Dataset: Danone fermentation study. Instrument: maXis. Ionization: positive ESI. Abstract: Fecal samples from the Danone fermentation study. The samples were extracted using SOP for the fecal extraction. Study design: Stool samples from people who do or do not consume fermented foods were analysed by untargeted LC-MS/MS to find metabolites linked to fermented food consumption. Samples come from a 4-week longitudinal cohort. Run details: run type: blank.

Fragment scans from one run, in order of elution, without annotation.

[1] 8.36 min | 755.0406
| m/z | rel. int. |
|---|---|
| 117.0912 | 100 |
| 175.1298 | 33 |
| 216.9222 | 30 |
| 226.9497 | 35 |
| 233.1881 | 24 |
| 337.0971 | 33 |
| 518.8168 | 26 |
| 546.0381 | 27 |
| 563.3794 | 26 |
| 719.4962 | 25 |
| 737.5038 | 49 |
| 752.5460 | 27 |
| 753.0663 | 44 |
| 755.0337 | 93 |

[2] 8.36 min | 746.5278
| m/z | rel. int. |
|---|---|
| 117.0906 | 21 |
| 128.9534 | 8 |
| 175.1327 | 24 |
| 186.1229 | 17 |
| 200.9557 | 11 |
| 226.9514 | 14 |
| 233.1759 | 8 |
| 244.1676 | 26 |
| 255.1612 | 10 |
| 267.1762 | 9 |
| 273.6948 | 9 |
| 744.1710 | 9 |
| 744.8478 | 100 |
| 744.9833 | 10 |

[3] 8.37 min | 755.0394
| m/z | rel. int. |
|---|---|
| 117.0617 | 15 |
| 117.0916 | 61 |
| 175.1317 | 29 |
| 215.1393 | 27 |
| 226.9442 | 21 |
| 233.1778 | 23 |
| 273.1895 | 16 |
| 331.2289 | 12 |
| 365.1324 | 26 |
| 563.3926 | 13 |
| 719.5949 | 13 |
| 733.4813 | 16 |
| 737.4858 | 15 |
| 755.0411 | 100 |

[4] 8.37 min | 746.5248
| m/z | rel. int. |
|---|---|
| 115.0751 | 10 |
| 117.0892 | 10 |
| 175.1334 | 11 |
| 197.1146 | 6 |
| 200.9509 | 8 |
| 215.1449 | 11 |
| 226.9540 | 15 |
| 233.1696 | 7 |
| 496.3276 | 8 |
| 743.1920 | 11 |
| 743.8436 | 7 |
| 744.1782 | 6 |
| 744.4634 | 7 |
| 744.8477 | 100 |

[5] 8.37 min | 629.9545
| m/z | rel. int. |
|---|---|
| 90.9764 | 49 |
| 157.1194 | 93 |
| 173.0188 | 47 |
| 184.8893 | 46 |
| 186.9138 | 92 |
| 264.1821 | 64 |
| 286.8512 | 64 |
| 308.9730 | 71 |
| 352.0048 | 46 |
| 420.8891 | 81 |
| 626.3312 | 53 |
| 626.9411 | 69 |
| 627.5692 | 58 |
| 628.4132 | 100 |

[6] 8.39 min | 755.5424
| m/z | rel. int. |
|---|---|
| 117.0909 | 100 |
| 175.1338 | 43 |
| 184.0721 | 95 |
| 184.8916 | 97 |
| 214.8126 | 49 |
| 226.9521 | 42 |
| 306.2143 | 40 |
| 503.3146 | 57 |
| 549.7270 | 41 |
| 621.4163 | 75 |
| 669.9404 | 53 |
| 682.3959 | 45 |
| 746.5414 | 54 |
| 755.5516 | 77 |

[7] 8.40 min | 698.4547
| m/z | rel. int. |
|---|---|
| 87.0451 | 18 |
| 158.9650 | 4 |
| 203.1308 | 3 |
| 218.9221 | 3 |
| 226.9498 | 8 |
| 287.1799 | 5 |
| 319.2167 | 3 |
| 337.1062 | 3 |
| 430.9151 | 8 |
| 498.9032 | 4 |
| 675.4493 | 4 |
| 695.9810 | 11 |
| 696.4684 | 14 |
| 698.4521 | 100 |

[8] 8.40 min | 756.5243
| m/z | rel. int. |
|---|---|
| 87.0420 | 18 |
| 117.0899 | 92 |
| 175.1280 | 19 |
| 186.1276 | 13 |
| 215.1478 | 17 |
| 226.9530 | 31 |
| 233.1739 | 20 |
| 273.1877 | 13 |
| 365.1365 | 17 |
| 422.8880 | 15 |
| 556.8281 | 17 |
| 721.2489 | 15 |
| 754.0443 | 45 |
| 756.5142 | 100 |

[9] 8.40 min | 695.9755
| m/z | rel. int. |
|---|---|
| 80.9508 | 41 |
| 87.0446 | 100 |
| 101.0951 | 28 |
| 158.9628 | 22 |
| 184.8897 | 30 |
| 216.9246 | 35 |
| 218.9142 | 21 |
| 226.9552 | 53 |
| 337.1048 | 40 |
| 675.4404 | 33 |
| 675.9432 | 25 |
| 692.4679 | 34 |
| 693.4831 | 47 |
| 695.9821 | 88 |

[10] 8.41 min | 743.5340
| m/z | rel. int. |
|---|---|
| 99.0836 | 42 |
| 117.0913 | 100 |
| 175.1362 | 30 |
| 186.1241 | 48 |
| 203.1318 | 26 |
| 226.9500 | 23 |
| 233.1591 | 22 |
| 325.2264 | 22 |
| 337.1059 | 23 |
| 545.3652 | 26 |
| 621.4256 | 26 |
| 739.6680 | 27 |
| 739.8858 | 22 |
| 743.5335 | 48 |

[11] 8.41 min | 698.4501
| m/z | rel. int. |
|---|---|
| 81.0317 | 3 |
| 87.0446 | 6 |
| 158.9590 | 1 |
| 198.0850 | 2 |
| 200.1205 | 2 |
| 203.1243 | 3 |
| 226.9511 | 6 |
| 337.1031 | 2 |
| 430.9110 | 2 |
| 675.4448 | 3 |
| 675.9516 | 3 |
| 695.9740 | 13 |
| 696.4817 | 4 |
| 698.4518 | 100 |

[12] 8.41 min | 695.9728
| m/z | rel. int. |
|---|---|
| 81.0324 | 28 |
| 87.0439 | 100 |
| 184.8925 | 26 |
| 203.1255 | 36 |
| 215.0555 | 22 |
| 216.9222 | 45 |
| 226.9560 | 23 |
| 229.1402 | 41 |
| 294.9379 | 25 |
| 313.1870 | 20 |
| 337.1042 | 40 |
| 430.9147 | 21 |
| 675.9166 | 22 |
| 693.4568 | 24 |

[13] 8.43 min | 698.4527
| m/z | rel. int. |
|---|---|
| 81.0298 | 2 |
| 87.0442 | 4 |
| 90.9749 | 1 |
| 117.0945 | 1 |
| 200.1246 | 1 |
| 226.9493 | 2 |
| 365.1392 | 1 |
| 430.9062 | 2 |
| 675.4586 | 2 |
| 675.9556 | 2 |
| 695.4612 | 1 |
| 695.9722 | 11 |
| 696.4786 | 8 |
| 698.4523 | 100 |

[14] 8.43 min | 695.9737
| m/z | rel. int. |
|---|---|
| 87.0450 | 44 |
| 216.9262 | 12 |
| 226.9472 | 21 |
| 229.1454 | 12 |
| 241.1115 | 14 |
| 258.1608 | 14 |
| 278.9354 | 14 |
| 337.1088 | 34 |
| 358.2001 | 11 |
| 675.4554 | 27 |
| 675.9550 | 19 |
| 676.4511 | 11 |
| 693.4988 | 13 |
| 695.9713 | 100 |

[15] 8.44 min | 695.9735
| m/z | rel. int. |
|---|---|
| 87.0439 | 100 |
| 200.9607 | 12 |
| 216.9225 | 17 |
| 218.9149 | 11 |
| 226.9478 | 23 |
| 229.1420 | 22 |
| 261.1706 | 11 |
| 399.2319 | 17 |
| 599.5023 | 14 |
| 675.4481 | 49 |
| 675.9495 | 14 |
| 692.4661 | 21 |
| 693.4706 | 27 |
| 695.9748 | 72 |

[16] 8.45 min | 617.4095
| m/z | rel. int. |
|---|---|
| 99.0812 | 8 |
| 132.8956 | 10 |
| 177.1133 | 12 |
| 184.8893 | 8 |
| 216.9267 | 12 |
| 226.9507 | 5 |
| 302.7042 | 6 |
| 310.3173 | 7 |
| 337.0970 | 7 |
| 478.0415 | 5 |
| 594.8952 | 7 |
| 615.4217 | 6 |
| 615.5771 | 10 |
| 617.4105 | 100 |

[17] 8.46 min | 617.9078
| m/z | rel. int. |
|---|---|
| 87.0440 | 4 |
| 99.0818 | 5 |
| 157.1234 | 8 |
| 175.1284 | 4 |
| 216.9212 | 4 |
| 226.9507 | 10 |
| 255.1539 | 6 |
| 478.7539 | 5 |
| 593.0277 | 4 |
| 614.9219 | 8 |
| 615.4192 | 9 |
| 615.4502 | 11 |
| 615.5731 | 4 |
| 617.9104 | 100 |

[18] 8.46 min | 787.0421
| m/z | rel. int. |
|---|---|
| 158.9640 | 16 |
| 184.0733 | 11 |
| 186.1239 | 8 |
| 216.9278 | 11 |
| 226.9502 | 27 |
| 447.8145 | 8 |
| 699.4553 | 11 |
| 745.5057 | 9 |
| 757.0246 | 10 |
| 770.5561 | 8 |
| 783.4861 | 8 |
| 784.0594 | 9 |
| 785.5217 | 19 |
| 787.0392 | 100 |

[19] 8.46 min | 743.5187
| m/z | rel. int. |
|---|---|
| 81.0318 | 42 |
| 128.9552 | 45 |
| 158.9673 | 32 |
| 175.1293 | 53 |
| 200.9530 | 100 |
| 226.9480 | 55 |
| 252.8892 | 42 |
| 286.8739 | 31 |
| 374.8939 | 30 |
| 447.2924 | 40 |
| 524.3484 | 43 |
| 621.4220 | 38 |
| 657.0787 | 33 |
| 743.5085 | 34 |

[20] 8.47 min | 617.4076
| m/z | rel. int. |
|---|---|
| 99.0816 | 4 |
| 157.1198 | 4 |
| 206.1411 | 5 |
| 226.9501 | 3 |
| 235.1584 | 3 |
| 269.1376 | 4 |
| 343.7695 | 4 |
| 404.7857 | 3 |
| 594.4085 | 5 |
| 614.9307 | 10 |
| 615.4352 | 4 |
| 615.4686 | 4 |
| 615.5973 | 6 |
| 617.4100 | 100 |

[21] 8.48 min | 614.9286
| m/z | rel. int. |
|---|---|
| 90.9778 | 30 |
| 139.0711 | 25 |
| 173.1168 | 23 |
| 184.8877 | 25 |
| 226.9515 | 36 |
| 233.0955 | 31 |
| 337.1166 | 32 |
| 482.7684 | 32 |
| 594.4033 | 29 |
| 611.3952 | 100 |
| 611.9124 | 55 |
| 612.4160 | 47 |
| 613.3469 | 40 |
| 614.9301 | 76 |

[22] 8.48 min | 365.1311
| m/z | rel. int. |
|---|---|
| 90.9772 | 14 |
| 133.0602 | 2 |
| 158.9643 | 10 |
| 161.0207 | 1 |
| 222.1375 | 1 |
| 226.9497 | 6 |
| 227.9590 | 2 |
| 228.9622 | 2 |
| 242.0462 | 2 |
| 298.9238 | 2 |
| 301.0819 | 2 |
| 363.1736 | 1 |
| 363.2395 | 2 |
| 365.1363 | 100 |

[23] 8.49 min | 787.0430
| m/z | rel. int. |
|---|---|
| 158.9643 | 6 |
| 184.8891 | 3 |
| 186.1228 | 3 |
| 215.1455 | 3 |
| 226.9522 | 9 |
| 252.8787 | 3 |
| 362.9347 | 3 |
| 447.3054 | 3 |
| 582.7820 | 4 |
| 784.0712 | 10 |
| 784.5667 | 4 |
| 785.0782 | 3 |
| 785.5146 | 8 |
| 787.0420 | 100 |

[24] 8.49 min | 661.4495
| m/z | rel. int. |
|---|---|
| 157.1246 | 8 |
| 184.8894 | 25 |
| 189.0134 | 7 |
| 213.1040 | 9 |
| 252.8762 | 9 |
| 271.9277 | 8 |
| 320.8602 | 39 |
| 371.1626 | 9 |
| 439.2052 | 9 |
| 456.8383 | 9 |
| 457.8626 | 8 |
| 524.8526 | 9 |
| 591.4921 | 12 |
| 661.4498 | 100 |

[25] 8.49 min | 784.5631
| m/z | rel. int. |
|---|---|
| 175.1353 | 37 |
| 184.0708 | 32 |
| 184.8813 | 24 |
| 226.8770 | 24 |
| 226.9461 | 100 |
| 243.9402 | 36 |
| 321.8630 | 31 |
| 331.7310 | 24 |
| 669.9708 | 26 |
| 737.4630 | 25 |
| 763.8288 | 33 |
| 765.1937 | 27 |
| 780.5216 | 30 |
| 784.5645 | 41 |

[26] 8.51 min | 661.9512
| m/z | rel. int. |
|---|---|
| 87.9298 | 5 |
| 117.0899 | 4 |
| 158.9647 | 7 |
| 184.8886 | 11 |
| 201.1240 | 4 |
| 226.9509 | 14 |
| 252.8779 | 6 |
| 271.1560 | 5 |
| 320.8584 | 5 |
| 482.7633 | 4 |
| 579.4505 | 4 |
| 659.4737 | 9 |
| 659.9387 | 6 |
| 661.9540 | 100 |

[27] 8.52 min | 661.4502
| m/z | rel. int. |
|---|---|
| 90.9766 | 3 |
| 184.8907 | 2 |
| 206.1378 | 4 |
| 209.1383 | 2 |
| 226.9473 | 11 |
| 233.1710 | 3 |
| 235.1646 | 6 |
| 293.1838 | 2 |
| 320.8649 | 4 |
| 456.8366 | 4 |
| 659.4342 | 3 |
| 659.4805 | 8 |
| 659.9010 | 3 |
| 661.4509 | 100 |

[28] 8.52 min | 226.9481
| m/z | rel. int. |
|---|---|
| 83.0863 | 5 |
| 87.0440 | 6 |
| 90.9769 | 100 |
| 121.0987 | 4 |
| 143.9613 | 4 |
| 144.1082 | 5 |
| 158.9646 | 27 |
| 167.1432 | 4 |
| 184.2049 | 7 |

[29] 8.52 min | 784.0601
| m/z | rel. int. |
|---|---|
| 90.9762 | 61 |
| 115.0737 | 56 |
| 117.0935 | 99 |
| 158.9643 | 56 |
| 175.1382 | 86 |
| 184.8917 | 86 |
| 226.9489 | 100 |
| 273.1738 | 67 |
| 273.1937 | 57 |
| 453.8533 | 63 |
| 546.3676 | 67 |
| 561.3680 | 57 |
| 778.9254 | 83 |
| 780.5192 | 81 |

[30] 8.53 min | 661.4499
| m/z | rel. int. |
|---|---|
| 87.0421 | 4 |
| 90.9770 | 3 |
| 99.0803 | 2 |
| 184.8880 | 14 |
| 200.9534 | 4 |
| 206.1384 | 2 |
| 252.8772 | 5 |
| 320.8655 | 2 |
| 436.8980 | 3 |
| 524.9248 | 3 |
| 642.1913 | 3 |
| 658.9710 | 6 |
| 659.4796 | 4 |
| 661.4481 | 100 |

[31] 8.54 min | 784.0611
| m/z | rel. int. |
|---|---|
| 184.8933 | 32 |
| 186.1224 | 47 |
| 244.1662 | 51 |
| 310.8418 | 25 |
| 427.2791 | 29 |
| 429.2900 | 27 |
| 447.2969 | 25 |
| 505.8679 | 31 |
| 512.1396 | 27 |
| 602.0496 | 25 |
| 737.5035 | 27 |
| 748.9850 | 29 |
| 780.5358 | 41 |
| 784.0669 | 100 |

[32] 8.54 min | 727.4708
| m/z | rel. int. |
|---|---|
| 87.0438 | 21 |
| 157.0986 | 7 |
| 175.1325 | 8 |
| 184.8899 | 14 |
| 226.9511 | 8 |
| 233.1735 | 9 |
| 337.1126 | 13 |
| 365.1374 | 8 |
| 685.4411 | 9 |
| 703.4437 | 5 |
| 705.4754 | 6 |
| 724.9843 | 7 |
| 725.5043 | 17 |
| 727.4783 | 100 |

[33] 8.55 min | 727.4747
| m/z | rel. int. |
|---|---|
| 81.0331 | 3 |
| 87.0424 | 9 |
| 117.0906 | 3 |
| 175.1342 | 4 |
| 226.9511 | 8 |
| 252.8707 | 3 |
| 704.9604 | 2 |
| 705.0507 | 2 |
| 705.4505 | 3 |
| 724.7592 | 6 |
| 724.9978 | 17 |
| 725.4842 | 7 |
| 725.5365 | 4 |
| 727.4759 | 100 |

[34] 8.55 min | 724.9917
| m/z | rel. int. |
|---|---|
| 87.0443 | 89 |
| 99.0652 | 24 |
| 184.8874 | 24 |
| 216.9213 | 33 |
| 226.9475 | 28 |
| 252.8739 | 26 |
| 267.1824 | 26 |
| 305.8683 | 32 |
| 319.3297 | 28 |
| 495.3307 | 30 |
| 611.4966 | 24 |
| 675.4474 | 25 |
| 675.9736 | 32 |
| 704.4644 | 100 |

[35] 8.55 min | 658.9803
| m/z | rel. int. |
|---|---|
| 83.0889 | 41 |
| 90.9752 | 68 |
| 99.0801 | 44 |
| 137.1088 | 51 |
| 184.8898 | 88 |
| 215.1695 | 100 |
| 226.9515 | 89 |
| 252.8730 | 45 |
| 258.1620 | 47 |
| 264.1721 | 91 |
| 320.8614 | 41 |
| 346.7853 | 49 |
| 524.8258 | 48 |
| 655.4281 | 47 |

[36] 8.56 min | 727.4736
| m/z | rel. int. |
|---|---|
| 81.0349 | 2 |
| 87.0444 | 11 |
| 137.1045 | 2 |
| 184.8886 | 3 |
| 203.1246 | 2 |
| 252.8750 | 2 |
| 287.1837 | 2 |
| 685.4379 | 3 |
| 704.4644 | 5 |
| 704.9814 | 3 |
| 724.9963 | 7 |
| 725.1548 | 2 |
| 725.4922 | 6 |
| 727.4753 | 100 |

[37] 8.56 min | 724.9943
| m/z | rel. int. |
|---|---|
| 81.0322 | 19 |
| 87.0432 | 34 |
| 90.9773 | 29 |
| 184.8917 | 47 |
| 203.1265 | 17 |
| 284.1555 | 18 |
| 337.1079 | 20 |
| 560.1758 | 22 |
| 573.3510 | 20 |
| 704.4684 | 47 |
| 704.9758 | 82 |
| 705.4637 | 18 |
| 720.2798 | 17 |
| 724.9883 | 100 |

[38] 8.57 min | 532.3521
| m/z | rel. int. |
|---|---|
| 90.9755 | 19 |
| 123.0419 | 11 |
| 158.9636 | 20 |
| 175.1366 | 12 |
| 184.8885 | 24 |
| 200.9509 | 15 |
| 226.9467 | 42 |
| 227.9546 | 16 |
| 268.0303 | 13 |
| 320.8707 | 10 |
| 325.1029 | 13 |
| 530.3449 | 27 |
| 530.8488 | 26 |
| 532.3540 | 100 |

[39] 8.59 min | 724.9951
| m/z | rel. int. |
|---|---|
| 87.0448 | 43 |
| 184.8903 | 13 |
| 203.1274 | 10 |
| 216.9225 | 8 |
| 229.1422 | 8 |
| 338.1073 | 11 |
| 675.4597 | 8 |
| 675.9484 | 12 |
| 704.4890 | 14 |
| 704.9698 | 17 |
| 705.4711 | 11 |
| 721.5202 | 8 |
| 723.4883 | 9 |
| 724.9962 | 100 |

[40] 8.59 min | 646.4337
| m/z | rel. int. |
|---|---|
| 132.9863 | 7 |
| 226.9487 | 14 |
| 242.8466 | 10 |
| 337.1070 | 38 |
| 353.0732 | 7 |
| 413.2896 | 7 |
| 527.3530 | 7 |
| 623.9340 | 9 |
| 643.4922 | 7 |
| 643.5221 | 7 |
| 643.9484 | 8 |
| 644.4518 | 22 |
| 644.6039 | 7 |
| 646.4280 | 100 |

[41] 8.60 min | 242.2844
| m/z | rel. int. |
|---|---|
| 90.9751 | 7 |
| 107.9644 | 5 |
| 125.9813 | 5 |
| 137.1399 | 7 |
| 141.1582 | 4 |
| 164.9689 | 4 |
| 184.8822 | 4 |
| 209.2565 | 6 |
| 223.1767 | 6 |
| 242.2821 | 100 |

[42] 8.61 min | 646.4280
| m/z | rel. int. |
|---|---|
| 118.0757 | 3 |
| 184.8872 | 5 |
| 200.9527 | 3 |
| 226.9500 | 7 |
| 264.1675 | 3 |
| 337.1102 | 10 |
| 352.9022 | 7 |
| 602.4477 | 4 |
| 623.9250 | 5 |
| 624.4150 | 4 |
| 628.0853 | 3 |
| 642.9361 | 3 |
| 644.6562 | 3 |
| 646.4296 | 100 |

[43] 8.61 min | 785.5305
| m/z | rel. int. |
|---|---|
| 90.9761 | 9 |
| 115.0763 | 8 |
| 158.9603 | 7 |
| 184.0727 | 6 |
| 215.1501 | 7 |
| 244.1629 | 8 |
| 251.1998 | 6 |
| 252.8772 | 6 |
| 320.8673 | 13 |
| 365.1383 | 27 |
| 765.1730 | 6 |
| 783.5516 | 17 |
| 784.0078 | 6 |
| 785.5269 | 100 |

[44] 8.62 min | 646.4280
| m/z | rel. int. |
|---|---|
| 87.0463 | 2 |
| 99.0782 | 5 |
| 101.0942 | 2 |
| 157.1222 | 2 |
| 177.1169 | 2 |
| 226.9347 | 2 |
| 226.9590 | 2 |
| 314.9529 | 2 |
| 337.1027 | 5 |
| 346.7890 | 3 |
| 601.3879 | 2 |
| 643.9550 | 8 |
| 644.4326 | 2 |
| 646.4264 | 100 |

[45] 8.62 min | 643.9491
| m/z | rel. int. |
|---|---|
| 81.0321 | 18 |
| 226.9559 | 24 |
| 233.0792 | 22 |
| 353.8997 | 17 |
| 355.2254 | 19 |
| 405.8613 | 17 |
| 513.2854 | 17 |
| 594.8970 | 16 |
| 623.4276 | 21 |
| 623.9314 | 16 |
| 640.4072 | 64 |
| 640.9094 | 100 |
| 641.4204 | 91 |
| 643.9573 | 28 |

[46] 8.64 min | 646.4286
| m/z | rel. int. |
|---|---|
| 99.0833 | 2 |
| 184.8881 | 2 |
| 206.1394 | 3 |
| 228.1370 | 2 |
| 235.1600 | 2 |
| 337.1022 | 14 |
| 612.5464 | 2 |
| 623.4337 | 2 |
| 623.9166 | 3 |
| 624.4208 | 3 |
| 643.8922 | 4 |
| 643.9540 | 6 |
| 644.4428 | 3 |
| 646.4268 | 100 |

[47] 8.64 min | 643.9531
| m/z | rel. int. |
|---|---|
| 157.1209 | 21 |
| 158.9601 | 20 |
| 226.9523 | 29 |
| 264.1823 | 31 |
| 273.0913 | 28 |
| 623.4294 | 53 |
| 623.9255 | 51 |
| 640.4059 | 46 |
| 640.9080 | 100 |
| 641.4175 | 60 |
| 641.9116 | 25 |
| 642.3945 | 25 |
| 642.4391 | 32 |
| 643.9504 | 41 |

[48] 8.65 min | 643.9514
| m/z | rel. int. |
|---|---|
| 122.9179 | 12 |
| 209.1175 | 15 |
| 226.9456 | 15 |
| 343.2066 | 15 |
| 464.7115 | 13 |
| 486.1691 | 18 |
| 547.8577 | 17 |
| 623.9204 | 21 |
| 640.4047 | 100 |
| 640.9091 | 64 |
| 641.4136 | 29 |
| 641.6132 | 12 |
| 641.9252 | 24 |
| 643.9594 | 28 |

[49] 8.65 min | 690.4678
| m/z | rel. int. |
|---|---|
| 158.9638 | 14 |
| 216.1025 | 17 |
| 216.9268 | 33 |
| 226.9506 | 47 |
| 302.2082 | 19 |
| 309.2701 | 13 |
| 337.0998 | 14 |
| 404.8953 | 11 |
| 420.8804 | 22 |
| 430.9100 | 12 |
| 476.3101 | 12 |
| 686.7954 | 27 |
| 687.5072 | 16 |
| 690.4661 | 100 |

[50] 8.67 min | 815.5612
| m/z | rel. int. |
|---|---|
| 99.0812 | 4 |
| 117.0923 | 3 |
| 175.1315 | 2 |
| 200.9506 | 2 |
| 215.1387 | 3 |
| 226.9500 | 4 |
| 338.9407 | 2 |
| 362.9278 | 2 |
| 391.9115 | 2 |
| 393.7524 | 2 |
| 786.5421 | 3 |
| 813.0870 | 5 |
| 813.5794 | 5 |
| 815.5598 | 100 |

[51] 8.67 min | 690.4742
| m/z | rel. int. |
|---|---|
| 117.0919 | 8 |
| 200.9554 | 5 |
| 226.9517 | 11 |
| 313.7373 | 4 |
| 420.8779 | 5 |
| 430.9167 | 6 |
| 520.6414 | 5 |
| 574.4523 | 4 |
| 624.5836 | 5 |
| 655.0187 | 5 |
| 687.1151 | 5 |
| 688.0143 | 5 |
| 688.5096 | 7 |
| 690.4756 | 100 |

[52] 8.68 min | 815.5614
| m/z | rel. int. |
|---|---|
| 117.0899 | 2 |
| 118.0948 | 1 |
| 158.9659 | 3 |
| 184.8910 | 2 |
| 226.9503 | 4 |
| 252.8743 | 2 |
| 349.2556 | 1 |
| 404.9266 | 1 |
| 810.1484 | 1 |
| 813.0808 | 5 |
| 813.4133 | 1 |
| 813.6031 | 6 |
| 814.0414 | 3 |
| 815.5627 | 100 |

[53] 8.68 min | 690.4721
| m/z | rel. int. |
|---|---|
| 184.8880 | 6 |
| 216.9197 | 6 |
| 226.9533 | 9 |
| 235.1602 | 4 |
| 270.0054 | 3 |
| 290.7228 | 4 |
| 420.8839 | 4 |
| 622.4160 | 4 |
| 686.4639 | 6 |
| 687.7774 | 3 |
| 687.9436 | 4 |
| 688.0121 | 4 |
| 688.0734 | 3 |
| 690.4739 | 100 |

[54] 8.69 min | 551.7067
| m/z | rel. int. |
|---|---|
| 81.0321 | 15 |
| 90.9816 | 17 |
| 171.0993 | 18 |
| 216.9193 | 39 |
| 242.8529 | 13 |
| 249.0818 | 20 |
| 261.8599 | 16 |
| 280.8974 | 14 |
| 298.3404 | 32 |
| 299.2866 | 14 |
| 320.7725 | 13 |
| 415.2760 | 12 |
| 541.6969 | 13 |
| 551.7023 | 100 |

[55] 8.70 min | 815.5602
| m/z | rel. int. |
|---|---|
| 158.9626 | 1 |
| 175.1327 | 3 |
| 226.9463 | 2 |
| 270.9803 | 1 |
| 273.1863 | 2 |
| 305.8730 | 1 |
| 438.7834 | 1 |
| 447.2939 | 1 |
| 546.7334 | 1 |
| 735.5020 | 1 |
| 812.5782 | 1 |
| 813.0840 | 6 |
| 813.5807 | 8 |
| 815.5624 | 100 |

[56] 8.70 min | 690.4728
| m/z | rel. int. |
|---|---|
| 81.0318 | 5 |
| 87.0426 | 4 |
| 99.0802 | 5 |
| 157.1234 | 4 |
| 165.1545 | 3 |
| 216.9235 | 3 |
| 226.9490 | 7 |
| 284.8130 | 2 |
| 352.8034 | 3 |
| 371.2420 | 3 |
| 687.1451 | 5 |
| 687.9891 | 3 |
| 688.4923 | 4 |
| 690.4733 | 100 |

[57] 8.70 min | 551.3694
| m/z | rel. int. |
|---|---|
| 81.0328 | 9 |
| 87.0451 | 10 |
| 184.8909 | 7 |
| 186.1250 | 10 |
| 226.9533 | 9 |
| 267.1609 | 5 |
| 282.2795 | 8 |
| 298.3452 | 12 |
| 346.7885 | 7 |
| 378.0402 | 6 |
| 387.2325 | 8 |
| 472.9317 | 5 |
| 488.3417 | 5 |
| 551.3699 | 100 |

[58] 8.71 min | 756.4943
| m/z | rel. int. |
|---|---|
| 87.0451 | 3 |
| 117.0910 | 2 |
| 216.9175 | 2 |
| 287.1873 | 1 |
| 337.1043 | 7 |
| 338.1119 | 3 |
| 341.1916 | 2 |
| 704.4667 | 2 |
| 704.9811 | 2 |
| 733.4924 | 5 |
| 733.9911 | 3 |
| 754.0115 | 11 |
| 754.5043 | 7 |
| 756.4918 | 100 |

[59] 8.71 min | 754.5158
| m/z | rel. int. |
|---|---|
| 87.0440 | 42 |
| 200.1198 | 27 |
| 203.1270 | 20 |
| 226.9486 | 19 |
| 337.1004 | 97 |
| 473.2760 | 17 |
| 647.4498 | 16 |
| 704.9708 | 18 |
| 733.4843 | 54 |
| 733.9922 | 62 |
| 734.4874 | 38 |
| 734.9860 | 16 |
| 751.5134 | 17 |
| 754.5174 | 100 |

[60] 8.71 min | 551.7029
| m/z | rel. int. |
|---|---|
| 90.9741 | 4 |
| 99.0793 | 4 |
| 175.1319 | 4 |
| 226.9447 | 4 |
| 235.1377 | 5 |
| 242.8512 | 4 |
| 267.1714 | 7 |
| 318.9916 | 5 |
| 324.3472 | 4 |
| 337.1052 | 7 |
| 409.2323 | 5 |
| 487.2992 | 4 |
| 548.3685 | 4 |
| 551.7081 | 100 |

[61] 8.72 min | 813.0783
| m/z | rel. int. |
|---|---|
| 117.0911 | 69 |
| 158.9656 | 25 |
| 184.8907 | 31 |
| 187.1377 | 24 |
| 233.1735 | 29 |
| 252.8751 | 25 |
| 255.1536 | 21 |
| 328.9078 | 21 |
| 329.1901 | 19 |
| 389.2707 | 30 |
| 563.3959 | 24 |
| 719.5143 | 22 |
| 809.8748 | 23 |
| 813.0880 | 100 |

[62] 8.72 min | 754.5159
| m/z | rel. int. |
|---|---|
| 81.0308 | 15 |
| 87.0433 | 27 |
| 145.0829 | 12 |
| 158.9654 | 8 |
| 201.1336 | 9 |
| 203.1295 | 16 |
| 226.9534 | 10 |
| 337.1045 | 38 |
| 338.1084 | 10 |
| 733.4854 | 31 |
| 733.9944 | 28 |
| 734.4932 | 28 |
| 752.5452 | 9 |
| 754.5158 | 100 |

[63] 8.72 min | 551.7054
| m/z | rel. int. |
|---|---|
| 129.9845 | 4 |
| 157.1037 | 8 |
| 184.8896 | 9 |
| 197.1100 | 5 |
| 226.9518 | 7 |
| 267.0913 | 5 |
| 282.2788 | 6 |
| 298.3423 | 8 |
| 351.2130 | 4 |
| 401.9440 | 5 |
| 446.6702 | 4 |
| 494.8590 | 5 |
| 536.3398 | 5 |
| 551.7083 | 100 |

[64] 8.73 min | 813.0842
| m/z | rel. int. |
|---|---|
| 90.9748 | 24 |
| 117.0917 | 36 |
| 157.0991 | 25 |
| 226.9505 | 71 |
| 233.1708 | 67 |
| 331.2102 | 23 |
| 497.3297 | 22 |
| 505.3376 | 32 |
| 662.4702 | 23 |
| 748.0508 | 24 |
| 755.3562 | 22 |
| 795.5638 | 24 |
| 804.5676 | 26 |
| 813.0866 | 100 |

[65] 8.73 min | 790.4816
| m/z | rel. int. |
|---|---|
| 117.0889 | 31 |
| 184.8866 | 15 |
| 226.9538 | 33 |
| 641.7110 | 14 |
| 733.4916 | 10 |
| 756.3969 | 12 |
| 756.4987 | 100 |
| 756.9922 | 96 |
| 757.4955 | 49 |
| 760.4432 | 10 |
| 786.5430 | 46 |
| 787.0453 | 72 |
| 787.5458 | 24 |
| 788.5610 | 10 |

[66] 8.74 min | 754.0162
| m/z | rel. int. |
|---|---|
| 87.0434 | 53 |
| 203.1272 | 14 |
| 226.9441 | 7 |
| 337.1063 | 39 |
| 341.1891 | 8 |
| 704.4759 | 15 |
| 704.9767 | 10 |
| 733.4888 | 32 |
| 733.9912 | 22 |
| 734.4996 | 8 |
| 734.9976 | 10 |
| 751.1848 | 7 |
| 751.5397 | 9 |
| 754.0132 | 100 |

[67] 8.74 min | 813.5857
| m/z | rel. int. |
|---|---|
| 117.0918 | 24 |
| 215.1568 | 20 |
| 226.9524 | 22 |
| 286.8573 | 21 |
| 313.1963 | 17 |
| 331.2224 | 27 |
| 505.3438 | 15 |
| 561.3614 | 16 |
| 679.4637 | 21 |
| 688.1533 | 17 |
| 797.8837 | 16 |
| 807.9960 | 16 |
| 812.0698 | 17 |
| 813.5768 | 100 |

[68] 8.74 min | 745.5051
| m/z | rel. int. |
|---|---|
| 81.0302 | 11 |
| 87.0440 | 22 |
| 200.1197 | 8 |
| 200.9502 | 7 |
| 226.9530 | 8 |
| 233.1789 | 6 |
| 306.2092 | 6 |
| 472.9075 | 6 |
| 496.3374 | 8 |
| 737.8465 | 6 |
| 742.4922 | 8 |
| 743.1904 | 15 |
| 743.5279 | 16 |
| 745.5150 | 100 |

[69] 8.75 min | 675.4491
| m/z | rel. int. |
|---|---|
| 157.1223 | 9 |
| 158.9610 | 7 |
| 178.0788 | 5 |
| 184.8880 | 5 |
| 268.9690 | 5 |
| 315.9592 | 5 |
| 336.9369 | 6 |
| 337.1010 | 16 |
| 342.7720 | 6 |
| 365.1368 | 16 |
| 640.4033 | 9 |
| 672.9691 | 15 |
| 673.4748 | 9 |
| 675.4515 | 100 |

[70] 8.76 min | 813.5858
| m/z | rel. int. |
|---|---|
| 117.0931 | 48 |
| 158.9639 | 25 |
| 175.1284 | 27 |
| 216.9241 | 72 |
| 226.9489 | 100 |
| 233.1730 | 37 |
| 342.8639 | 25 |
| 389.2550 | 39 |
| 437.1991 | 24 |
| 505.3667 | 24 |
| 621.4086 | 24 |
| 763.8228 | 28 |
| 797.5317 | 26 |
| 813.5829 | 97 |

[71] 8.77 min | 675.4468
| m/z | rel. int. |
|---|---|
| 87.0425 | 3 |
| 157.1217 | 4 |
| 206.1391 | 4 |
| 216.9229 | 3 |
| 226.9510 | 6 |
| 337.1013 | 14 |
| 365.1330 | 7 |
| 472.9002 | 4 |
| 623.4340 | 3 |
| 652.4395 | 3 |
| 672.9799 | 8 |
| 673.4020 | 3 |
| 673.4694 | 9 |
| 675.4487 | 100 |

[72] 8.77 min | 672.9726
| m/z | rel. int. |
|---|---|
| 101.0588 | 18 |
| 103.0755 | 16 |
| 346.7904 | 17 |
| 640.4314 | 16 |
| 652.4474 | 19 |
| 652.9387 | 18 |
| 669.3625 | 18 |
| 669.4304 | 100 |
| 669.9316 | 84 |
| 670.4387 | 75 |
| 670.5499 | 13 |
| 670.9492 | 49 |
| 671.4458 | 18 |
| 672.9647 | 35 |

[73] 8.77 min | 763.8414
| m/z | rel. int. |
|---|---|
| 90.9767 | 19 |
| 101.0675 | 21 |
| 184.8894 | 27 |
| 226.9523 | 60 |
| 284.8130 | 28 |
| 337.1100 | 20 |
| 354.8100 | 20 |
| 430.9126 | 19 |
| 624.7445 | 21 |
| 744.8306 | 24 |
| 744.8821 | 19 |
| 745.1777 | 30 |
| 745.4149 | 20 |
| 763.8436 | 100 |

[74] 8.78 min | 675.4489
| m/z | rel. int. |
|---|---|
| 87.0460 | 3 |
| 99.0794 | 3 |
| 128.9511 | 3 |
| 157.1211 | 2 |
| 184.8896 | 5 |
| 200.9511 | 3 |
| 226.9552 | 4 |
| 235.1625 | 8 |
| 337.1044 | 6 |
| 365.1390 | 8 |
| 623.4297 | 3 |
| 672.9731 | 11 |
| 673.4697 | 5 |
| 675.4484 | 100 |

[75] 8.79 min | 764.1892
| m/z | rel. int. |
|---|---|
| 184.8868 | 25 |
| 226.9512 | 86 |
| 294.9459 | 19 |
| 311.2129 | 20 |
| 337.0954 | 20 |
| 362.9272 | 21 |
| 556.7844 | 16 |
| 727.4801 | 27 |
| 744.8356 | 16 |
| 745.1763 | 29 |
| 745.8466 | 25 |
| 753.8287 | 16 |
| 762.1956 | 18 |
| 764.1899 | 100 |

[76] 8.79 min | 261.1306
| m/z | rel. int. |
|---|---|
| 90.9766 | 4 |
| 104.9913 | 4 |
| 147.0786 | 6 |
| 150.8101 | 9 |
| 204.1038 | 3 |
| 207.0873 | 3 |
| 261.1309 | 100 |

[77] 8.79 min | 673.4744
| m/z | rel. int. |
|---|---|
| 90.9757 | 27 |
| 184.8847 | 39 |
| 200.9520 | 51 |
| 203.1266 | 29 |
| 226.9529 | 62 |
| 337.1122 | 34 |
| 352.8148 | 29 |
| 652.4519 | 66 |
| 669.9297 | 92 |
| 670.4415 | 100 |
| 670.8881 | 35 |
| 670.9551 | 58 |
| 671.4608 | 46 |
| 671.5054 | 26 |

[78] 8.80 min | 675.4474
| m/z | rel. int. |
|---|---|
| 157.1237 | 7 |
| 158.9627 | 3 |
| 184.8842 | 3 |
| 226.9546 | 4 |
| 336.9247 | 2 |
| 337.1048 | 2 |
| 365.1321 | 4 |
| 412.2809 | 2 |
| 640.4224 | 3 |
| 652.4438 | 3 |
| 652.9522 | 3 |
| 672.9619 | 14 |
| 673.4730 | 9 |
| 675.4482 | 100 |

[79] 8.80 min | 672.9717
| m/z | rel. int. |
|---|---|
| 184.8895 | 21 |
| 206.1445 | 14 |
| 226.9540 | 21 |
| 322.2257 | 15 |
| 337.0993 | 17 |
| 556.7874 | 13 |
| 652.4404 | 16 |
| 652.9429 | 15 |
| 669.4280 | 100 |
| 669.9328 | 82 |
| 670.4385 | 54 |
| 670.7726 | 21 |
| 670.9421 | 47 |
| 672.9782 | 21 |

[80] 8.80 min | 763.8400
| m/z | rel. int. |
|---|---|
| 90.9749 | 13 |
| 184.8828 | 13 |
| 213.0029 | 12 |
| 216.9217 | 13 |
| 226.9539 | 42 |
| 285.8051 | 15 |
| 337.0931 | 24 |
| 352.8137 | 20 |
| 714.7490 | 12 |
| 744.8432 | 35 |
| 745.1783 | 15 |
| 745.8370 | 14 |
| 762.1790 | 22 |
| 763.8494 | 100 |

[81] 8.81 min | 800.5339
| m/z | rel. int. |
|---|---|
| 184.8903 | 8 |
| 186.1216 | 10 |
| 216.9269 | 11 |
| 226.9504 | 50 |
| 320.8584 | 9 |
| 354.2658 | 10 |
| 430.9107 | 11 |
| 498.9069 | 12 |
| 661.8177 | 8 |
| 745.1675 | 15 |
| 745.5137 | 8 |
| 798.0679 | 9 |
| 798.5569 | 8 |
| 800.5376 | 100 |

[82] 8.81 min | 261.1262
| m/z | rel. int. |
|---|---|
| 123.0436 | 5 |
| 124.8929 | 3 |
| 132.0577 | 3 |
| 135.0044 | 3 |
| 189.0853 | 3 |
| 195.0686 | 4 |
| 211.8743 | 4 |
| 216.0296 | 3 |
| 261.1300 | 100 |

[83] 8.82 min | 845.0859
| m/z | rel. int. |
|---|---|
| 200.9460 | 16 |
| 226.9527 | 64 |
| 284.8103 | 14 |
| 362.9258 | 19 |
| 710.8237 | 17 |
| 781.6359 | 13 |
| 840.9218 | 14 |
| 841.2354 | 46 |
| 841.5798 | 37 |
| 841.9003 | 20 |
| 842.0978 | 16 |
| 842.6160 | 22 |
| 843.5530 | 21 |
| 845.0812 | 100 |

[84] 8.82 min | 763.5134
| m/z | rel. int. |
|---|---|
| 75.0290 | 20 |
| 87.0464 | 35 |
| 90.9777 | 28 |
| 157.1216 | 24 |
| 226.9528 | 77 |
| 430.9185 | 37 |
| 556.7621 | 22 |
| 698.7808 | 18 |
| 727.9619 | 19 |
| 743.2969 | 20 |
| 744.8438 | 32 |
| 745.1814 | 51 |
| 759.5273 | 23 |
| 763.5084 | 100 |

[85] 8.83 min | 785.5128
| m/z | rel. int. |
|---|---|
| 87.0429 | 4 |
| 174.0571 | 3 |
| 175.1315 | 3 |
| 200.9467 | 3 |
| 226.9535 | 10 |
| 243.9388 | 3 |
| 365.1407 | 4 |
| 447.9011 | 4 |
| 762.5144 | 15 |
| 763.5133 | 8 |
| 764.1831 | 6 |
| 783.0309 | 11 |
| 783.5423 | 15 |
| 785.5142 | 100 |

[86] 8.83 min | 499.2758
| m/z | rel. int. |
|---|---|
| 90.9748 | 12 |
| 140.0689 | 11 |
| 158.9625 | 27 |
| 184.8874 | 28 |
| 186.8978 | 9 |
| 226.9519 | 100 |
| 284.8161 | 11 |
| 315.1708 | 6 |
| 320.8599 | 10 |
| 349.1863 | 6 |
| 362.9239 | 10 |
| 370.9585 | 6 |
| 451.4103 | 6 |
| 499.2755 | 38 |

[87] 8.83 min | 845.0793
| m/z | rel. int. |
|---|---|
| 162.9987 | 13 |
| 184.8888 | 10 |
| 365.1343 | 10 |
| 815.5454 | 10 |
| 840.9117 | 12 |
| 841.2397 | 26 |
| 841.5834 | 13 |
| 841.8971 | 16 |
| 842.1412 | 10 |
| 842.2537 | 21 |
| 842.5794 | 22 |
| 843.4861 | 10 |
| 843.5615 | 33 |
| 845.0842 | 100 |

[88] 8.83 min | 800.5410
| m/z | rel. int. |
|---|---|
| 226.9526 | 30 |
| 233.1656 | 20 |
| 252.8797 | 16 |
| 320.8703 | 25 |
| 362.9277 | 33 |
| 365.1323 | 18 |
| 388.8491 | 22 |
| 430.9066 | 15 |
| 498.9054 | 18 |
| 620.7949 | 14 |
| 744.8504 | 25 |
| 749.5026 | 13 |
| 798.5696 | 15 |
| 800.5368 | 100 |

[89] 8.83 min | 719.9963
| m/z | rel. int. |
|---|---|
| 216.9204 | 14 |
| 226.9477 | 33 |
| 242.2801 | 12 |
| 284.8155 | 13 |
| 362.9296 | 19 |
| 395.2801 | 13 |
| 420.8857 | 13 |
| 430.9049 | 18 |
| 582.7908 | 17 |
| 645.4959 | 12 |
| 672.8209 | 19 |
| 717.0148 | 17 |
| 717.5493 | 18 |
| 719.9931 | 100 |

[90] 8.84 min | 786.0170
| m/z | rel. int. |
|---|---|
| 87.0441 | 5 |
| 184.8868 | 5 |
| 203.1248 | 3 |
| 762.5060 | 9 |
| 763.0167 | 9 |
| 763.5208 | 5 |
| 763.8377 | 4 |
| 764.1871 | 3 |
| 764.5336 | 5 |
| 764.8528 | 3 |
| 783.0253 | 6 |
| 783.5364 | 15 |
| 784.0422 | 5 |
| 786.0162 | 100 |

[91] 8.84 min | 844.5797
| m/z | rel. int. |
|---|---|
| 200.9524 | 4 |
| 226.9547 | 7 |
| 366.1415 | 4 |
| 756.5024 | 4 |
| 787.0732 | 3 |
| 840.9150 | 7 |
| 841.0670 | 3 |
| 841.2261 | 6 |
| 841.5773 | 6 |
| 841.9073 | 8 |
| 842.1053 | 10 |
| 842.2366 | 10 |
| 842.6121 | 9 |
| 844.5826 | 100 |
